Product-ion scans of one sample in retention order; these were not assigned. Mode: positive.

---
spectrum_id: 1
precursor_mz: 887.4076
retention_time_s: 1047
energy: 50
mz: [94.0547, 110.0715, 120.0812, 129.1023, 229.7436, 458.3101]
intensity: [33, 100, 67, 48, 31, 32]

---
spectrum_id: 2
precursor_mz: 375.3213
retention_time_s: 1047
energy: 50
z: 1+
mz: [60.9575, 228.4293, 313.8689]
intensity: [67, 100, 68]

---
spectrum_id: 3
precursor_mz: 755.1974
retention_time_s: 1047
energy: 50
mz: [101.8980, 103.0993, 218.9575, 518.4724]
intensity: [98, 100, 83, 84]

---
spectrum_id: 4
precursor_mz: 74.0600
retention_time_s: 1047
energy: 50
mz: [46.0651, 74.0599]
intensity: [100, 5]

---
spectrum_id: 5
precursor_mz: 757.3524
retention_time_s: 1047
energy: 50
mz: [479.1720, 487.6769, 632.7686]
intensity: [100, 77, 84]

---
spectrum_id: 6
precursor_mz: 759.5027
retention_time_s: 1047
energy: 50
mz: [423.2195]
intensity: [100]

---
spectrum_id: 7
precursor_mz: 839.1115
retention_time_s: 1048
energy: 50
mz: [110.0713, 129.1019, 224.7109, 228.4263, 275.8134]
intensity: [100, 55, 48, 58, 47]

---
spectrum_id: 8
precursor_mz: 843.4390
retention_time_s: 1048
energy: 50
mz: [843.5722, 1341.9492]
intensity: [90, 100]

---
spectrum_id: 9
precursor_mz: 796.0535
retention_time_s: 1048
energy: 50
mz: [84.0808, 86.0963, 110.0712, 457.3550, 623.0187, 727.7180]
intensity: [66, 43, 100, 47, 56, 47]

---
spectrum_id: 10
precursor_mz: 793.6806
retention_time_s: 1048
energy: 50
mz: [87.2094, 102.7122, 127.4773, 341.7939, 495.9801]
intensity: [85, 91, 76, 100, 95]

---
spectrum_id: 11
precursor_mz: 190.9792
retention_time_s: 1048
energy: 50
mz: [44.4937, 46.8731, 52.7292, 59.6314, 75.4666, 84.5534, 105.9631, 115.3262, 148.3816, 181.0114]
intensity: [25, 25, 27, 26, 32, 24, 100, 29, 29, 31]

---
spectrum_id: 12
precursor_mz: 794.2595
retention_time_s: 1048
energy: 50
mz: [96.8072, 207.8343, 278.2520, 328.0697]
intensity: [100, 75, 92, 84]

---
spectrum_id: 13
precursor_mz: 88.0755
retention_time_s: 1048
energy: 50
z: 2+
mz: [41.4156, 42.0337, 43.0179, 53.0384, 70.0651, 71.0491, 88.0756, 95.9886, 101.4238, 160.6501]
intensity: [6, 5, 14, 5, 55, 9, 100, 6, 5, 6]

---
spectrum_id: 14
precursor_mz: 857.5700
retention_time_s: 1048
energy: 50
mz: [774.2230]
intensity: [100]

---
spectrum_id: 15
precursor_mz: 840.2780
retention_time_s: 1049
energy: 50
mz: [108.8825, 110.0712, 120.0814, 129.1026, 543.6075, 559.5743]
intensity: [16, 100, 27, 31, 17, 16]

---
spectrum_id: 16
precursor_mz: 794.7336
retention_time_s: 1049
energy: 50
mz: [86.1137, 98.8082, 101.8069, 104.3807, 182.8249, 374.4965]
intensity: [89, 86, 88, 99, 96, 100]

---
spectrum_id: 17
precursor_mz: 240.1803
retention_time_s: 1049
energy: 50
mz: [54.1034, 81.1166, 118.8676, 187.3189, 228.4190]
intensity: [68, 66, 70, 72, 100]

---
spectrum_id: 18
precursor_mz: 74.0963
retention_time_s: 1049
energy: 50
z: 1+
mz: [46.0651, 74.0964]
intensity: [10, 100]

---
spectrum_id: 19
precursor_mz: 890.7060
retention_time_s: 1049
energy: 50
mz: [428.2433, 453.2044, 553.3090, 654.3564, 767.4503, 768.4459, 772.4283, 885.8951, 886.4665]
intensity: [42, 42, 74, 73, 100, 51, 76, 55, 49]

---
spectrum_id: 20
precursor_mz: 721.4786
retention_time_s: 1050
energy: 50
mz: [84.0808, 86.0963, 110.0712, 129.1028, 235.9957, 554.7144]
intensity: [100, 73, 87, 41, 35, 39]

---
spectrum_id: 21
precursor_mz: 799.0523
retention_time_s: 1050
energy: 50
mz: [422.1241]
intensity: [100]

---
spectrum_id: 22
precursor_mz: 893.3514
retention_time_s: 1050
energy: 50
mz: [518.7318, 542.8793]
intensity: [93, 100]

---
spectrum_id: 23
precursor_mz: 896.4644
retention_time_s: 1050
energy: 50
mz: [110.0712, 120.0808, 129.1028, 226.8285]
intensity: [100, 32, 25, 11]

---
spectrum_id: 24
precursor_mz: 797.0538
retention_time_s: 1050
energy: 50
mz: [423.3601, 579.8150, 654.3584, 767.4562]
intensity: [55, 55, 100, 73]

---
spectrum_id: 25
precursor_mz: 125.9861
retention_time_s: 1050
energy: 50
mz: [92.9391, 108.0445, 117.0289]
intensity: [33, 100, 37]

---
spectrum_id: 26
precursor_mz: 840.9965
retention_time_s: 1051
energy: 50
mz: [654.3561]
intensity: [100]

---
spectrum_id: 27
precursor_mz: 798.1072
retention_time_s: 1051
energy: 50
mz: [84.0809, 93.9373, 110.0714, 120.0815, 176.0987, 198.2299, 269.7230, 359.7160, 587.6036]
intensity: [76, 32, 100, 51, 34, 29, 36, 33, 36]

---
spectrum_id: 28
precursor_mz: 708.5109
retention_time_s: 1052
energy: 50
mz: [327.0778, 358.7806, 383.1421, 439.2054, 495.2629, 551.3329, 607.3911]
intensity: [81, 21, 56, 76, 96, 100, 31]

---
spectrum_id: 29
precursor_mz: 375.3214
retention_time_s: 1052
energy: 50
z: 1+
mz: [62.5220, 95.5725, 161.1725]
intensity: [99, 99, 100]

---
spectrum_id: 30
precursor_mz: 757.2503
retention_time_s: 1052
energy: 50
mz: [763.8321, 1188.8030, 4614.7949]
intensity: [94, 84, 100]

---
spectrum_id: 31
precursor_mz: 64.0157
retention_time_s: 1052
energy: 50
mz: [40.5846, 41.5292, 43.2829, 48.5912, 50.3969]
intensity: [89, 78, 80, 89, 100]

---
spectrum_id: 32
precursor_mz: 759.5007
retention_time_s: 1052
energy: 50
mz: [84.0807, 86.0961, 110.0714, 129.1022, 161.8748, 194.8339]
intensity: [63, 55, 100, 51, 28, 30]

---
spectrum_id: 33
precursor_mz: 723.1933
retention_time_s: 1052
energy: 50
mz: [86.0962, 94.0659, 99.0610, 213.0681, 232.7619, 440.8450, 483.9864, 702.5679]
intensity: [93, 93, 72, 83, 78, 100, 84, 86]

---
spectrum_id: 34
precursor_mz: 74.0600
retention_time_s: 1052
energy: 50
mz: [46.0650, 74.0600]
intensity: [100, 6]

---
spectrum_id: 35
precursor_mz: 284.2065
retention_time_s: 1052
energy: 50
mz: [52.2721, 115.9691, 245.9098]
intensity: [88, 100, 87]

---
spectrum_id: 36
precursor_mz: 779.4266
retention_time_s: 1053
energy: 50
mz: [1014.3820, 2259.3560]
intensity: [85, 100]

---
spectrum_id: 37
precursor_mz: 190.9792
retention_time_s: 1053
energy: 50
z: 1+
mz: [46.8243, 49.2981, 50.2626, 52.7803, 76.5100, 80.9565, 83.1680, 96.1473, 105.9632, 151.5101]
intensity: [23, 26, 24, 27, 23, 28, 25, 26, 100, 28]

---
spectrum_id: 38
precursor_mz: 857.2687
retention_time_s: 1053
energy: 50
mz: [489.6103, 629.4415]
intensity: [93, 100]

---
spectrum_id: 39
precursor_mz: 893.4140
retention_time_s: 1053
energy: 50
mz: [457.7570]
intensity: [100]

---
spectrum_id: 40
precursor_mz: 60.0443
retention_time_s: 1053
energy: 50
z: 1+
mz: [42.0338, 43.0178, 60.0443]
intensity: [2, 34, 100]

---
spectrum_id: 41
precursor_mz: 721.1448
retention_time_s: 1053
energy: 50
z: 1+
mz: [76.2345, 86.9784, 148.9518, 202.8416, 246.6275]
intensity: [86, 89, 94, 87, 100]

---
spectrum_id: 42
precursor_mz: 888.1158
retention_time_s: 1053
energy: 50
mz: [164.2961, 228.4175, 228.4433]
intensity: [75, 100, 77]

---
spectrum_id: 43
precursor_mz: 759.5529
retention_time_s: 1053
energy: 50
mz: [86.0965, 110.0719, 139.2471, 228.4223, 299.5469, 714.5782]
intensity: [61, 100, 44, 58, 38, 41]

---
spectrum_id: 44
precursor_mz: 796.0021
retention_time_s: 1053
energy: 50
mz: [83.3744, 105.1726, 105.9236, 111.8154, 147.9277, 202.1964]
intensity: [92, 85, 77, 82, 100, 91]

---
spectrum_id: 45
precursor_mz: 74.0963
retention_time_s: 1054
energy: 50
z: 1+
mz: [46.0651, 74.0964]
intensity: [11, 100]

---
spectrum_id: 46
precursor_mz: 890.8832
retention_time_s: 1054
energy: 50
mz: [816.3864, 866.1360]
intensity: [96, 100]

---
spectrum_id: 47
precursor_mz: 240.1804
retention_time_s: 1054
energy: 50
mz: [50.3173, 60.4189, 63.3792, 94.5345, 138.8525]
intensity: [98, 99, 99, 100, 97]

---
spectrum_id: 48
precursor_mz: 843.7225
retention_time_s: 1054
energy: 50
mz: [110.0716, 120.0804, 129.1023, 542.4905]
intensity: [100, 35, 41, 30]

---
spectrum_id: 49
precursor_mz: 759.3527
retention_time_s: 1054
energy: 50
mz: [84.0812, 110.0714, 120.0815, 129.1028, 259.8221, 565.3708]
intensity: [97, 83, 100, 92, 80, 86]

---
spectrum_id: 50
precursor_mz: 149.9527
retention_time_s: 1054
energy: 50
mz: [40.8025, 44.6443, 67.6202, 67.6577, 78.0564, 88.5406, 94.5489, 104.5995]
intensity: [98, 87, 92, 90, 100, 82, 97, 98]

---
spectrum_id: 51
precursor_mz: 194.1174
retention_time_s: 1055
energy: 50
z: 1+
mz: [58.0652, 66.9794, 107.0493, 135.0442, 194.1177]
intensity: [33, 11, 23, 100, 44]

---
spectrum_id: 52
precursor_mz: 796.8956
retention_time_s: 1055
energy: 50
mz: [682.2853]
intensity: [100]

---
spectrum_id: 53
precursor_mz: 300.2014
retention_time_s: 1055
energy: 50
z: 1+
mz: [55.5765, 56.0045, 61.9295, 76.4432, 254.0356]
intensity: [86, 96, 100, 93, 87]

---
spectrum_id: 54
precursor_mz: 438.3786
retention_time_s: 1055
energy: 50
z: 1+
mz: [89.0603, 145.8412, 151.9841, 311.6667]
intensity: [100, 73, 69, 69]

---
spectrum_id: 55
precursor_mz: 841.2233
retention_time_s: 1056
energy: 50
mz: [435.6776]
intensity: [100]

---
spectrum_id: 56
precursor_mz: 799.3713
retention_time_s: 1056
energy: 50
mz: [84.0811, 96.8971, 110.0710, 185.2136, 281.9803, 284.8230, 475.9270, 676.9924, 711.4692, 732.2604]
intensity: [95, 64, 100, 68, 70, 77, 75, 78, 70, 65]

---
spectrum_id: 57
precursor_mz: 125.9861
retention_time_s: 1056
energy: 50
mz: [53.8928, 54.7016, 76.4468, 93.1650, 108.0442]
intensity: [35, 35, 35, 43, 100]

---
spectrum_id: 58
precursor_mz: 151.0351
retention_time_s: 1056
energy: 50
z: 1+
mz: [45.0335, 54.9613, 68.9823, 82.0137, 86.9933, 100.0242, 106.0473, 110.0089, 128.0203]
intensity: [100, 27, 32, 35, 31, 29, 29, 30, 32]

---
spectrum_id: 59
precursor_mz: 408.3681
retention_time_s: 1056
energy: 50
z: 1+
mz: [72.8190, 79.3033, 155.8463, 156.2693]
intensity: [88, 82, 99, 100]

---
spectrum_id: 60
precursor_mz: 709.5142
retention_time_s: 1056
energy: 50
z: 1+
mz: [94.9862, 157.9715, 327.0773, 328.0865, 383.1385, 440.2101, 445.9523, 496.2730, 551.3309, 552.3300]
intensity: [38, 39, 72, 50, 58, 43, 39, 100, 41, 59]

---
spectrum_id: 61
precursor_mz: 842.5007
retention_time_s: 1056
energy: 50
mz: [94.0793, 135.8132, 142.5536, 197.9520, 291.0143]
intensity: [92, 89, 83, 76, 100]

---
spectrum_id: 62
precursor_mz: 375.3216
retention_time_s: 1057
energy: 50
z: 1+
mz: [50.9597, 60.0325, 63.0815, 83.0035, 146.0676]
intensity: [100, 86, 88, 88, 98]

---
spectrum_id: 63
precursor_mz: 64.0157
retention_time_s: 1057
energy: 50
mz: [59.5821]
intensity: [100]

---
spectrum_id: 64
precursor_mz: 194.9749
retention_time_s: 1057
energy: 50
mz: [45.0334, 72.0232, 89.0597, 169.0244]
intensity: [100, 14, 32, 15]

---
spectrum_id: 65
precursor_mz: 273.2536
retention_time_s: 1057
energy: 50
mz: [58.3345, 91.9287, 167.0724]
intensity: [78, 73, 100]

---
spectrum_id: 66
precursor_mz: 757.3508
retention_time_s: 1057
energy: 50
mz: [85.0787, 110.0710, 229.9142, 405.2352]
intensity: [58, 100, 55, 61]

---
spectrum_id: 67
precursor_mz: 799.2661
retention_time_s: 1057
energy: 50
mz: [110.0712, 110.1443, 202.0746, 414.9846, 794.9621]
intensity: [100, 52, 72, 56, 64]

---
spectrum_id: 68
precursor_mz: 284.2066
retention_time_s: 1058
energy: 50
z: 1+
mz: [57.0432, 66.3654, 66.7405, 77.6879, 159.8079, 215.8902, 226.3627]
intensity: [82, 74, 84, 100, 75, 82, 82]

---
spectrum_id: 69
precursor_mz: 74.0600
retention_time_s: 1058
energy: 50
mz: [46.0651]
intensity: [100]

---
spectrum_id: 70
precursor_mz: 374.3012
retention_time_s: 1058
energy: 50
mz: [70.6972, 77.2739, 102.5719, 130.4901, 254.6177, 354.9242]
intensity: [99, 95, 87, 100, 98, 90]

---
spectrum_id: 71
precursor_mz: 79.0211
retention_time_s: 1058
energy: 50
mz: [41.9187, 79.0210]
intensity: [13, 100]

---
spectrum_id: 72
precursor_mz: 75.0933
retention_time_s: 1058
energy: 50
mz: [46.0650, 47.0684]
intensity: [100, 96]

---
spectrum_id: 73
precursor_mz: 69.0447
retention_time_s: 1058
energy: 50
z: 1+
mz: [46.2586, 66.0742, 69.0447]
intensity: [14, 12, 100]

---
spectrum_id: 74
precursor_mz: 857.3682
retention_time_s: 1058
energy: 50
mz: [417.8967, 421.3351, 458.3536, 464.3710, 484.8864, 530.9450, 602.8419, 624.4484, 698.5950, 739.3254]
intensity: [100, 90, 89, 90, 84, 97, 90, 86, 85, 91]

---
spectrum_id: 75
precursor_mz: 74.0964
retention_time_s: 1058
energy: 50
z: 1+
mz: [46.0651, 74.0964]
intensity: [10, 100]

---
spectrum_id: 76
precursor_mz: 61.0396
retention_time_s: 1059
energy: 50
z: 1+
mz: [44.0213, 47.1872, 50.2943, 61.0395]
intensity: [16, 12, 12, 100]

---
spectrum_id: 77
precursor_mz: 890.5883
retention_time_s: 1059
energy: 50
mz: [547.4684]
intensity: [100]

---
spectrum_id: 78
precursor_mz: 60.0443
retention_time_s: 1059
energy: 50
mz: [41.8061, 42.0337, 42.9755, 43.0178, 44.4909, 46.4001, 54.7834, 60.0443]
intensity: [1, 2, 1, 34, 1, 1, 1, 100]

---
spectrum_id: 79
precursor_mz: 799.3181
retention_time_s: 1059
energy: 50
mz: [116.0534, 223.8241, 259.8326, 312.2978]
intensity: [90, 95, 87, 100]

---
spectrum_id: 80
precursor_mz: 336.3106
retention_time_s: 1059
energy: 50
mz: [74.9691, 133.1300, 157.0158, 266.7242]
intensity: [98, 90, 100, 100]

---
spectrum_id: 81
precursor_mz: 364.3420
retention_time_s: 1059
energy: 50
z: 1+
mz: [52.8958, 144.0656, 184.0334, 287.1699, 295.1906, 320.3890]
intensity: [100, 93, 91, 81, 93, 84]

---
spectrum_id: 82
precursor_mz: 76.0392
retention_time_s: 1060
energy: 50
mz: [58.0761, 76.0392]
intensity: [31, 100]

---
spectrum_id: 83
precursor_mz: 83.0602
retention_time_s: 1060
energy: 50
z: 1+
mz: [42.0338, 83.0601]
intensity: [100, 21]

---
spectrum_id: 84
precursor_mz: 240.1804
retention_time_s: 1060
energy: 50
mz: [88.6207, 164.6845, 198.3404, 228.4339]
intensity: [64, 67, 67, 100]

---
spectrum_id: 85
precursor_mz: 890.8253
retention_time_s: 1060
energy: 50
mz: [104.3950, 110.0714, 130.4442, 145.7237, 352.3748, 659.6815]
intensity: [31, 100, 29, 35, 35, 30]

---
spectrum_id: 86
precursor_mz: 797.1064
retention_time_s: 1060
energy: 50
mz: [86.9157, 110.0712, 111.0896, 203.9489, 280.7585, 581.2875]
intensity: [76, 100, 66, 74, 67, 77]

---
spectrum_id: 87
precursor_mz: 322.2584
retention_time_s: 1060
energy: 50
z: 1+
mz: [55.4970, 57.7082, 77.6860, 81.7480, 99.6373, 165.1554]
intensity: [90, 96, 91, 91, 90, 100]

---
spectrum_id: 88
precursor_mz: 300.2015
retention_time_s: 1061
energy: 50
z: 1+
mz: [111.6425, 139.9625]
intensity: [100, 90]

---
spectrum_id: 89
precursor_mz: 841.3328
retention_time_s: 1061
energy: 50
mz: [110.0710, 122.8863, 128.9840, 211.8495, 343.1363, 452.3536, 506.1516, 572.8250, 588.2242, 588.5110]
intensity: [100, 32, 32, 32, 32, 37, 33, 32, 32, 34]

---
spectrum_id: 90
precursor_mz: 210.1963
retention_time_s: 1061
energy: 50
mz: [47.0517, 57.0465, 86.3104, 94.5302, 105.0343]
intensity: [96, 86, 86, 82, 100]

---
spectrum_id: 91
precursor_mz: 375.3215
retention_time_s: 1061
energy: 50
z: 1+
mz: [54.2711, 228.4256, 318.9621, 369.8591]
intensity: [95, 100, 90, 89]

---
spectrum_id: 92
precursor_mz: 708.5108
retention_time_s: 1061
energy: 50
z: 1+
mz: [113.8668, 292.6872, 327.0782, 383.1405, 439.2021, 495.2657, 535.6818, 551.3301, 607.3878, 619.1786]
intensity: [20, 21, 81, 65, 69, 100, 21, 87, 50, 22]

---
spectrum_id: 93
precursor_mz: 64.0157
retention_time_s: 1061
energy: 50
mz: [59.8246]
intensity: [100]

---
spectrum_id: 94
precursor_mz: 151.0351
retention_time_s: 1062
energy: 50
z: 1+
mz: [45.0335, 68.9819, 110.0091, 128.0195]
intensity: [100, 44, 41, 56]

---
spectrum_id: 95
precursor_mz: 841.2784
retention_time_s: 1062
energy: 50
mz: [233.3850, 249.7449, 700.0279]
intensity: [69, 65, 100]

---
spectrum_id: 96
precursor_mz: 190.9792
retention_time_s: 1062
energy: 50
mz: [43.3506, 105.9633, 108.8269, 108.8365, 130.5482, 156.6409, 171.2676]
intensity: [34, 100, 38, 37, 35, 36, 34]

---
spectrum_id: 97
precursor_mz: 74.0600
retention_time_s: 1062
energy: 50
mz: [46.0651, 74.0602]
intensity: [100, 6]

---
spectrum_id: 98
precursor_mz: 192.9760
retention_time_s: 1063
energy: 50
mz: [46.2603, 50.7091, 107.9599]
intensity: [68, 59, 100]

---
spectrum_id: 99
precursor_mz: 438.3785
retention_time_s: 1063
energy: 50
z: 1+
mz: [64.5947, 91.1593, 96.2925, 96.4417, 135.3745]
intensity: [100, 78, 89, 85, 94]

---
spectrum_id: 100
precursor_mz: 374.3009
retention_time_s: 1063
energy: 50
mz: [65.0799, 234.0033, 349.0541]
intensity: [86, 100, 85]

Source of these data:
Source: Homo sapiens (uninfected)
Instrument: Thermo Orbitrap Exploris 240
Time: 12 h
Dose: 41 µM
Material: red blood cells
Health: uninfected
Sample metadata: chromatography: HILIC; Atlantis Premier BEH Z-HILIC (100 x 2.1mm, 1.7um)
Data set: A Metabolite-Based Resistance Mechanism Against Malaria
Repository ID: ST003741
